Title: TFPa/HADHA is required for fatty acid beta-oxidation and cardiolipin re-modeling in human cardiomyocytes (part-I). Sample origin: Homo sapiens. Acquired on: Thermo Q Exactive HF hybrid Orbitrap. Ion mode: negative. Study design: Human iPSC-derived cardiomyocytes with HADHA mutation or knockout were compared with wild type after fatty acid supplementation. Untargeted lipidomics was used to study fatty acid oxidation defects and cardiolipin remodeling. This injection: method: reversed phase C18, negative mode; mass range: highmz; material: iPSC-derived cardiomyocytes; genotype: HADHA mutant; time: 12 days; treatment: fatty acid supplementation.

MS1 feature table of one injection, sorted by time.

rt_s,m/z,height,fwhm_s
493,1510.9400,4.1e4,2
493,1633.9575,1.6e5,4
493,1530.9004,1.3e5,2
493,1480.4466,1.2e5,3
493,1480.9477,9.6e4,1
493,1609.9038,7.2e4,2
493,1569.8819,5.3e4,2
494,1519.9542,1.6e5,8
494,1494.9379,1.2e5,3
494,1479.9891,9.9e4,1
494,1431.9327,5.9e4,3
494,1630.9194,4.0e4,2
494,1702.9454,3.8e4,2
494,1574.9248,9.2e4,4
494,1566.9534,5.1e4,1
494,1615.9024,3.6e4,2
494,1561.9630,3.6e4,5
494,1658.9250,3.4e4,2
494,1367.8972,2.7e4,2
495,1591.9279,4.4e4,4
495,1511.9362,1.5e5,6
495,1346.9185,1.0e5,4
495,1593.9312,7.6e4,6
495,1536.9514,4.5e4,1
495,1602.9513,2.8e4,2
495,1596.8993,3.7e4,2
495,1493.4508,7.2e4,3
496,1512.9394,1.4e5,3
496,1645.9505,1.3e5,3
496,1635.9396,9.3e4,8
496,1599.9505,8.1e4,6
496,1613.8796,7.3e4,4
496,1594.9394,6.4e4,5
496,1662.9432,6.3e4,3
496,1622.9925,5.7e4,3
496,1589.9147,4.1e4,3
496,1595.9020,4.1e4,2
496,1496.7397,4.0e4,2
496,1592.9149,3.2e4,2
496,1459.5140,2.9e4,2
496,1727.9575,2.9e4,2
496,1490.7050,2.7e4,2
496,1458.5302,2.6e4,2
496,1713.9369,2.5e4,2
496,1721.9297,2.4e4,3
496,1474.2011,1.8e5,3
496,1659.9694,1.7e5,3
496,1653.9504,1.5e5,2
496,1345.9158,1.4e5,4
496,1459.9562,1.2e5,4
496,1471.3647,9.1e4,3
496,1374.9408,8.4e4,7
496,1535.9547,7.5e4,1
496,1417.9124,6.1e4,4
496,1576.9137,5.8e4,4
496,1494.4565,5.6e4,3
496,1469.3662,5.6e4,3
496,1480.9876,4.2e4,2
496,1632.9128,4.1e4,5
496,1602.9290,4.0e4,4
496,1676.9307,3.7e4,3
496,1668.9298,3.6e4,2
496,1678.9221,2.8e4,2
497,1470.3606,6.2e4,4
497,1463.3373,4.3e4,2
497,1597.8981,4.0e4,2
497,1439.9797,3.7e4,4
497,1675.9380,3.6e4,3
497,1616.9197,2.7e4,5
497,1541.9428,2.7e4,5
497,1475.3319,2.2e4,2
497,1223.9159,2.1e4,1
498,1742.9675,2.3e4,1
498,1460.3382,4.3e4,3
498,1448.1780,3.7e4,4
498,1676.9393,3.2e4,1
498,1459.3353,2.8e4,2
498,1739.9188,2.6e4,2
498,1570.8876,2.6e4,3
498,1598.9096,2.3e4,1
498,1683.9405,2.2e4,5
498,1601.9534,4.7e4,3
498,1394.9181,1.6e5,7
498,1472.3608,6.2e4,4
498,1487.3598,5.0e4,3
498,1609.9079,3.7e4,5
498,1486.3536,3.2e4,3
498,1695.8992,2.9e4,3
498,1464.3327,2.8e4,2
498,1502.9060,2.5e4,2
499,1611.8862,5.3e4,3
499,1540.9522,3.6e4,2
499,1717.9203,2.7e4,5
499,1375.9463,2.1e4,5
500,1393.9139,1.9e5,7
501,1671.9670,2.4e4,3
501,1602.9279,3.0e4,3
501,1604.9889,1.1e5,4
501,1545.9530,6.1e4,5
501,1482.9232,4.6e4,4
